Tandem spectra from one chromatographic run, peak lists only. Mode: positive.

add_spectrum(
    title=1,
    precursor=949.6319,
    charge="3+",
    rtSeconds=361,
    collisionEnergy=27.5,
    MZ=[283.263,284.757,302.971,307.267,309.279,310.283,384.146,490.145,507.962,532.709,659.972,1292.785,1971.541,1982.501,2140.428,2432.909,2491.140,2676.671],
    ab=[62,10,12,11,100,22,15,15,22,12,16,16,20,18,17,17,19,18]
)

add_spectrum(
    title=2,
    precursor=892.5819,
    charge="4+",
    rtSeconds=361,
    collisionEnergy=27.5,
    MZ=[255.583,283.263,309.280,310.284,326.492,332.770,651.816,683.926,1155.481,1235.994,2084.821],
    ab=[8,11,100,19,10,9,11,10,15,17,14]
)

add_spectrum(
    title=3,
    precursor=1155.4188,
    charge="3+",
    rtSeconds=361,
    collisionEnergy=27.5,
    MZ=[265.484,309.279,310.282,503.928,507.715,542.525,601.554,609.967,666.127,808.695,968.377,974.870],
    ab=[16,100,21,27,37,20,19,21,23,23,24,24]
)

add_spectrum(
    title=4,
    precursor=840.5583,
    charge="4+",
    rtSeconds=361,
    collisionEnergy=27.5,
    MZ=[309.280,310.284,355.359,359.287,418.277,463.528,531.319,926.005,1067.565,1231.849,1556.360,2991.177],
    ab=[100,16,6,8,9,7,8,9,8,9,10,11]
)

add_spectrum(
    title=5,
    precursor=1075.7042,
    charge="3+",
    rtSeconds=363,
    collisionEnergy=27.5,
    MZ=[309.280,310.284,321.171,459.010,839.498,1129.702,1297.679,1458.177,3005.544],
    ab=[100,15,7,7,7,8,12,10,11]
)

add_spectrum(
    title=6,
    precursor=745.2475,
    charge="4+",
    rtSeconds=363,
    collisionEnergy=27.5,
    MZ=[264.390,295.271,309.279,310.284,450.217,610.339,757.930,1434.509],
    ab=[7,6,100,12,8,8,8,9]
)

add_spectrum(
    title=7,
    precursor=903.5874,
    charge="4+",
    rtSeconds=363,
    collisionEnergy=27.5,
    MZ=[309.280,310.284,637.576,724.275,847.514,1204.069,1816.165,2961.293],
    ab=[100,32,17,14,19,19,20,23]
)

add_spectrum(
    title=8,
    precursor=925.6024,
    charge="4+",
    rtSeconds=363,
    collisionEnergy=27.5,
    MZ=[254.001,265.312,285.273,309.280,310.283,337.277,533.889,535.967,587.865,724.747,1115.530,1318.518,1448.191,2390.567,3291.493,3438.683],
    ab=[12,13,11,100,27,19,13,16,14,18,20,17,17,21,22,19]
)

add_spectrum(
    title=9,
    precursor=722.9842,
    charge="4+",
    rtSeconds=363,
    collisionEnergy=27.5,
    MZ=[211.508,239.344,244.026,309.280,363.671,367.694,473.811,475.126,1275.665,2344.856,2620.945],
    ab=[12,15,14,100,18,16,19,18,25,26,26]
)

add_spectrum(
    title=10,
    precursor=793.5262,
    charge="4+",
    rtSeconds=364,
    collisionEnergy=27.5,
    MZ=[223.480,273.914,283.263,309.279,310.281,535.448,543.763,684.711,1195.219,2851.742],
    ab=[14,14,38,100,24,18,17,19,25,26]
)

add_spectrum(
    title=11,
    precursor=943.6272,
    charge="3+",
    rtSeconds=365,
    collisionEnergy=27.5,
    MZ=[225.310,233.189,283.178,283.263,307.264,309.280,310.282,327.204,331.175,415.256,771.818,857.392,1996.125],
    ab=[2,2,2,2,4,100,14,2,3,3,3,3,4]
)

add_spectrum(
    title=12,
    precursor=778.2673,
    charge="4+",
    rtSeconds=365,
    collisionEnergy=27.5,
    MZ=[283.177,288.512,309.279,310.284,327.203,353.512,576.343,610.115],
    ab=[3,3,100,15,5,3,4,4]
)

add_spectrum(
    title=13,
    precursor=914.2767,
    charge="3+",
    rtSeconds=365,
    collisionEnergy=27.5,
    MZ=[225.231,239.149,280.724,283.176,283.262,307.264,309.279,310.283,327.201,506.140,507.279,897.741,911.294,1080.878,1463.698],
    ab=[3,5,3,5,3,5,100,14,4,3,4,4,4,4,4]
)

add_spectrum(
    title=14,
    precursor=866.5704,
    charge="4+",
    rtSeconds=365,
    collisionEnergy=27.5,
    MZ=[309.279,310.284,507.886,584.441,682.157,683.672,851.848,1038.890,1181.105],
    ab=[100,17,6,6,8,8,7,9,7]
)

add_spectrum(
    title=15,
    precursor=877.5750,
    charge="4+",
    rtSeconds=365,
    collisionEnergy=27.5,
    MZ=[309.280,310.283,311.294,582.706,1077.346,1171.265,1299.065,1429.735],
    ab=[100,18,12,10,12,13,12,13]
)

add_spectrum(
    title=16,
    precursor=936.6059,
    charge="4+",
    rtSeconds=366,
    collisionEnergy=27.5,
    MZ=[283.262,309.280,310.283,327.203,383.902,386.395,519.944,528.697,708.579],
    ab=[11,100,25,13,10,12,15,11,15]
)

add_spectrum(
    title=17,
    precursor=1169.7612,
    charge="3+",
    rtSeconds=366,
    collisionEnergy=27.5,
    MZ=[256.759,277.597,309.280,645.567,1121.081,1288.436,1363.635,1420.914,2608.180],
    ab=[21,25,100,36,36,37,39,37,36]
)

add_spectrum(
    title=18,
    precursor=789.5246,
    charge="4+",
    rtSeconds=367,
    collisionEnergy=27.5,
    MZ=[228.037,231.094,275.267,283.175,283.264,295.994,309.280,310.284,353.308,364.070,1445.133,1755.719,1980.929],
    ab=[3,3,3,3,5,3,100,23,3,3,4,4,5]
)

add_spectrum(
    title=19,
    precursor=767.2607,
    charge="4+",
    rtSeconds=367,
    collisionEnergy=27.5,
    MZ=[236.911,279.671,283.265,309.279,310.284,313.908,349.609,368.695,437.570,576.328,857.005],
    ab=[4,4,5,100,18,4,5,4,4,5,5]
)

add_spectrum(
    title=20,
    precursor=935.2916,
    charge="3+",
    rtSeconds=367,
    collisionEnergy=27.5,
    MZ=[200.547,217.204,283.264,284.267,309.279,310.285,593.376,986.042,2041.453,2316.020],
    ab=[8,8,43,12,100,18,11,15,16,14]
)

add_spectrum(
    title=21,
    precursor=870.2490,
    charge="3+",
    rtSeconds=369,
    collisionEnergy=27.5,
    MZ=[182.556,205.324,229.556,243.187,309.280,310.284,452.930,600.893,2287.659],
    ab=[5,7,7,7,100,19,7,8,13]
)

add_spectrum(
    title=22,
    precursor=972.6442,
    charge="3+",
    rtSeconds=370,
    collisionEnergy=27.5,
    MZ=[225.114,283.175,309.279,310.283,327.203,353.305,375.200,419.232,478.252,736.562,1026.916,1205.337,1450.681,2095.944],
    ab=[1,3,100,16,2,3,2,1,1,2,2,2,2,2]
)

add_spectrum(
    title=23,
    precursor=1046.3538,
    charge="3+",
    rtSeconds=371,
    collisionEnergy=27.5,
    MZ=[227.523,309.279,310.283,370.373,508.734,666.562,1954.769],
    ab=[4,100,14,4,4,5,5]
)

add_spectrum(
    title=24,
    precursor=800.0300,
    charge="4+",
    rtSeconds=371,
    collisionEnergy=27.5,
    MZ=[248.384,283.177,309.279,310.282,371.225,782.577,1010.212,1102.168,1487.320,2803.723,3023.102],
    ab=[3,3,100,20,4,7,4,4,5,5,6]
)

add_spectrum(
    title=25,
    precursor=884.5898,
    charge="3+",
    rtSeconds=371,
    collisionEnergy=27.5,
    MZ=[187.074,199.250,231.233,241.967,282.882,283.176,309.280,310.285,323.238,431.366,439.333,1847.497,1978.357,2447.734],
    ab=[4,4,5,4,5,5,100,9,6,6,6,8,7,8]
)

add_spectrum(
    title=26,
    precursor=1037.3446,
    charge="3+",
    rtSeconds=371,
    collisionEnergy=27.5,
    MZ=[218.811,226.953,230.961,283.264,309.279,310.285,390.514,397.102,452.173,748.825,1808.394,2080.158,2915.802],
    ab=[15,13,12,18,100,20,13,16,15,19,24,21,25]
)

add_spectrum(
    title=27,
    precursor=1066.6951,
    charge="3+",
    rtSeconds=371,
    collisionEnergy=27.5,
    MZ=[309.279,597.899,1226.427,1422.183,1765.458,2545.347],
    ab=[100,19,21,22,21,23]
)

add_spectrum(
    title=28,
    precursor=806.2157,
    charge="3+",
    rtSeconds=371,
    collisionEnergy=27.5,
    MZ=[174.045,177.113,184.074,185.696,194.159,212.867,224.342,297.274,307.264,309.279,310.282,317.465,397.565],
    ab=[5,7,100,5,6,5,6,6,19,70,17,7,7]
)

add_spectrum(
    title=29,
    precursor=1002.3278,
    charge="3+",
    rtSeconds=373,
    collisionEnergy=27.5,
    MZ=[283.173,309.280,310.282,418.707,612.752,643.937,1292.925,1431.978,1885.977],
    ab=[2,100,15,2,2,2,2,3,3]
)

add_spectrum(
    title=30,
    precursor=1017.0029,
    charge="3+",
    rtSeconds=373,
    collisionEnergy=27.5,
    MZ=[265.253,307.006,309.280,310.284,327.203,342.832,353.308,371.229,707.600,747.197,972.593,1594.809],
    ab=[2,2,100,13,2,2,3,2,3,3,3,3]
)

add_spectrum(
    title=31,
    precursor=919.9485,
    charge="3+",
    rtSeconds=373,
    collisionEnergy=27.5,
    MZ=[199.096,268.002,283.265,309.279,310.285,425.945,531.966,615.580,1754.983],
    ab=[14,13,76,100,22,13,15,15,19]
)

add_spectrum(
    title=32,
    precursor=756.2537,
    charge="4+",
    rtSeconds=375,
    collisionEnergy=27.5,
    MZ=[309.279,310.282,461.396,622.847,654.283,687.434,954.503,1049.802,1273.648,1722.955,1980.239],
    ab=[100,16,7,7,7,7,9,10,9,9,10]
)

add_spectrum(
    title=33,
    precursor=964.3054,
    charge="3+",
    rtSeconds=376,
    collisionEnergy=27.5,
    MZ=[220.017,232.521,242.382,283.263,289.964,297.069,309.280,310.284,368.790,460.175,619.432,758.920,2605.980,2654.484],
    ab=[11,10,10,74,12,12,100,16,13,13,14,16,17,16]
)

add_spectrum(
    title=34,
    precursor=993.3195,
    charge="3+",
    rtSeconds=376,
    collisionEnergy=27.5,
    MZ=[242.549,282.255,283.265,309.280,310.285,311.297,563.273,740.591,1934.595],
    ab=[13,12,36,100,17,14,15,19,22]
)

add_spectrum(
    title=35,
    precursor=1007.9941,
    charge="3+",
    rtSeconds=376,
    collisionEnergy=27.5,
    MZ=[215.361,219.409,239.758,283.263,309.279,1134.838],
    ab=[14,15,16,41,100,20]
)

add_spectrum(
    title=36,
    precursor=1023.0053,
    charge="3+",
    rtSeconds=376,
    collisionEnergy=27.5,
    MZ=[283.264,309.281,310.284,630.251,822.661,1009.659,1826.120,2066.924],
    ab=[38,100,29,17,20,22,25,22]
)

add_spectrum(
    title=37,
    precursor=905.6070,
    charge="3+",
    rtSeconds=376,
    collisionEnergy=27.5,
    MZ=[191.096,202.293,283.262,309.280,310.286,399.313,414.906,497.366,1022.237,1831.364],
    ab=[12,12,83,100,19,14,16,16,22,25]
)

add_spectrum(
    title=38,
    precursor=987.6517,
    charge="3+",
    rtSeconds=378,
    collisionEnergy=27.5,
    MZ=[283.176,309.279,310.283,327.202,335.295,415.258,463.255,583.124,685.424,1180.861],
    ab=[3,100,15,2,2,3,2,2,2,2]
)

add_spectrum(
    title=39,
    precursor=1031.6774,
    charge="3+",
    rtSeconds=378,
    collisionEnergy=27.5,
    MZ=[309.279,309.315,310.284,373.445,388.494,402.013,419.352,463.549,578.155,1291.894,1331.692,1457.714],
    ab=[100,7,13,3,3,3,4,3,3,4,4,5]
)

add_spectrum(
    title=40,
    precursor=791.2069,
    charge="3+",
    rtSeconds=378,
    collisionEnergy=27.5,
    MZ=[177.112,184.074,275.004,275.906,283.702,307.264,309.280,310.282,351.479,488.914,887.378,1119.399,1193.257,1781.851],
    ab=[9,18,6,7,7,18,100,16,7,8,10,11,12,11]
)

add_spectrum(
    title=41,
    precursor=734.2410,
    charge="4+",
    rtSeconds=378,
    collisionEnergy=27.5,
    MZ=[203.357,244.783,283.263,309.281,310.283,364.077,381.119,406.013,417.775,445.089,474.061,1590.366,2567.341],
    ab=[14,15,19,100,23,19,17,17,17,16,17,25,29]
)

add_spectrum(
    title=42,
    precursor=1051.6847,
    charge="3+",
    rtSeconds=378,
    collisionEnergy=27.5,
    MZ=[273.290,309.280,400.292,603.134,1888.734,2660.917],
    ab=[22,100,25,25,36,36]
)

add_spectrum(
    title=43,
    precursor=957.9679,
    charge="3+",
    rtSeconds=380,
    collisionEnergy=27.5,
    MZ=[199.097,239.148,265.254,283.175,309.279,310.282,321.675,331.175,353.770,356.276,366.700,415.254,419.232,514.415,555.702,737.317,931.340,966.414,1414.066,2104.361],
    ab=[1,1,3,3,100,17,1,2,1,1,1,2,1,2,2,2,2,2,2,2]
)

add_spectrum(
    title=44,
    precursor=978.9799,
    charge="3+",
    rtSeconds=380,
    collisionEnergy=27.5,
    MZ=[226.544,226.565,283.264,309.279,310.284,457.016,514.441,572.024,958.794,2078.474,2754.075],
    ab=[9,10,49,100,21,15,13,13,18,17,16]
)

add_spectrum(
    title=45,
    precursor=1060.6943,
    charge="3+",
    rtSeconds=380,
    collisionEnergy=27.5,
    MZ=[309.279,408.083,889.764,1466.417,2967.919,2968.908],
    ab=[100,12,14,14,21,21]
)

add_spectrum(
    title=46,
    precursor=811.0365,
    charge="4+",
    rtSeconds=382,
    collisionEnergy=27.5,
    MZ=[309.280,310.283,311.294,1081.664,1192.311,1431.834,1950.264,2049.317,2195.019],
    ab=[100,25,15,15,12,14,18,15,14]
)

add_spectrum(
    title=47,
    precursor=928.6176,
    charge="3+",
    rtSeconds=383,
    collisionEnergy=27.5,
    MZ=[199.097,221.139,232.529,239.151,258.142,283.177,283.264,287.150,309.280,310.283,327.201,331.177,342.736,353.308,375.201,461.516,1008.361,1419.768,2672.827],
    ab=[2,2,2,2,1,1,2,2,100,18,2,2,2,2,2,2,2,2,3]
)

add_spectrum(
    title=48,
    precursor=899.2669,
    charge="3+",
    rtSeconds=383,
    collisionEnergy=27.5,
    MZ=[195.123,227.743,272.615,283.175,283.264,309.280,310.282,371.225,816.992,833.675,844.556,1294.643,1607.462],
    ab=[2,2,2,2,3,100,18,2,3,3,3,3,3]
)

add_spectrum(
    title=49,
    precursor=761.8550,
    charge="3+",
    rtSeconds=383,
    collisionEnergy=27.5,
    MZ=[165.570,177.113,184.074,307.263,309.279,310.283,343.842,422.506,559.976,649.017,840.127,1260.967,1553.143],
    ab=[5,6,15,38,100,22,7,7,8,9,8,9,10]
)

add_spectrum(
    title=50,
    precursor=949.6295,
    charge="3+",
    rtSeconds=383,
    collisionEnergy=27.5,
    MZ=[206.653,244.872,275.053,283.265,306.856,309.279,310.282,378.046,403.254,580.284,756.644,760.203,1178.985,1511.249,2176.372],
    ab=[11,12,16,79,18,100,26,13,14,16,16,18,20,19,24]
)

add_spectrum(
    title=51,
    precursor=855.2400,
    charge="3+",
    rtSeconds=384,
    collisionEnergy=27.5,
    MZ=[226.676,309.279,310.282,311.296,349.935,556.686,557.619,894.270],
    ab=[6,100,14,6,7,6,8,9]
)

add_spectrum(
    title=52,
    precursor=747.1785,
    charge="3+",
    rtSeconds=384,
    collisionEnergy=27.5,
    MZ=[172.279,177.112,184.074,198.935,203.742,307.264,309.280,495.561,564.481,691.763,1318.438],
    ab=[6,10,9,7,8,25,100,9,17,11,12]
)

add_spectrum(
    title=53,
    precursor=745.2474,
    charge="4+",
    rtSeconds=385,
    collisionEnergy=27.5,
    MZ=[209.950,309.278,741.875,1289.037,1627.901,1828.183,1935.027,2024.625],
    ab=[15,100,22,25,29,30,28,26]
)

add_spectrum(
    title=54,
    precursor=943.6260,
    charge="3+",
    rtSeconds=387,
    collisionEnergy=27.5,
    MZ=[221.140,264.566,265.253,283.175,309.250,309.280,310.283,311.291,327.202,415.255,419.234,485.235,507.276,1005.569,1213.847],
    ab=[2,1,1,3,1,100,15,1,2,2,2,2,1,2,2]
)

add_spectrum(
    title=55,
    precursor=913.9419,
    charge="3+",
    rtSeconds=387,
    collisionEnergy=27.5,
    MZ=[195.122,239.150,252.657,283.178,286.461,287.149,309.280,310.283,327.201,353.309,373.791,415.960,689.084,837.085,871.912,1010.774],
    ab=[2,2,2,3,2,2,100,13,4,2,2,2,2,2,2,2]
)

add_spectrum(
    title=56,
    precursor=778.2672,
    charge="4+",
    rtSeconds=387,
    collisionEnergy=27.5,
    MZ=[233.194,251.964,309.280,310.283,441.431,677.647,806.549,1181.252,1428.557,1495.025,1554.813],
    ab=[11,9,100,30,14,14,15,14,16,18,16]
)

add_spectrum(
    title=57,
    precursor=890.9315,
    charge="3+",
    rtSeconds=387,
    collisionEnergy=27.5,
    MZ=[191.432,195.122,283.264,309.279,404.047,606.413,623.080,634.037,814.895,846.892,972.613,2506.734],
    ab=[13,15,73,100,17,20,18,18,23,19,25,24]
)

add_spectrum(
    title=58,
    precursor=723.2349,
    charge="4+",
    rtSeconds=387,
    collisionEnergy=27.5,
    MZ=[273.772,309.282,413.257,413.754,708.847,710.020,748.556,844.255],
    ab=[27,100,33,30,35,38,41,36]
)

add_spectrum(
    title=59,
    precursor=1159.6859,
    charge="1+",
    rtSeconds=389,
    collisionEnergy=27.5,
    MZ=[91.950,208.073,222.928,332.051,360.836,369.712,808.944,1159.674],
    ab=[63,32,28,29,26,34,36,100]
)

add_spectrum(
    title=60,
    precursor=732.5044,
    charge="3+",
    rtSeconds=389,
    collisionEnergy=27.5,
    MZ=[177.112,204.792,304.794,307.264,309.279,310.283,523.510,1267.107,1322.745,1935.807],
    ab=[9,7,8,38,100,15,9,12,10,12]
)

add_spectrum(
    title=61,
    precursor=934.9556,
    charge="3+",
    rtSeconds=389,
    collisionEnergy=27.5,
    MZ=[204.897,216.113,217.594,245.219,283.266,309.280,661.569,739.483,1393.424,1578.666,1964.667,2180.206,2185.153],
    ab=[21,16,14,17,91,100,23,24,32,31,32,25,25]
)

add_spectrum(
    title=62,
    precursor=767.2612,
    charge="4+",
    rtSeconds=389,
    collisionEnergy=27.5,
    MZ=[242.916,256.447,309.279,329.439,362.291,383.262,1010.379,1202.073,1225.923,1830.885,1868.378,2483.075],
    ab=[12,10,100,13,12,12,15,19,16,17,16,18]
)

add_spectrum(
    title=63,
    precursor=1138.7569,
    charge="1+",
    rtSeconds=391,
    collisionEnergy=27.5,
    MZ=[91.954,124.955,219.175,433.974,543.361,563.229,619.285,675.348],
    ab=[100,28,33,31,30,85,42,41]
)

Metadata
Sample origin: Mus musculus
Instrument: Thermo Q Exactive Orbitrap
Sample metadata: material: blood plasma; treatment: vehicle; medium: high-fat diet; sample source: Plasma
Title: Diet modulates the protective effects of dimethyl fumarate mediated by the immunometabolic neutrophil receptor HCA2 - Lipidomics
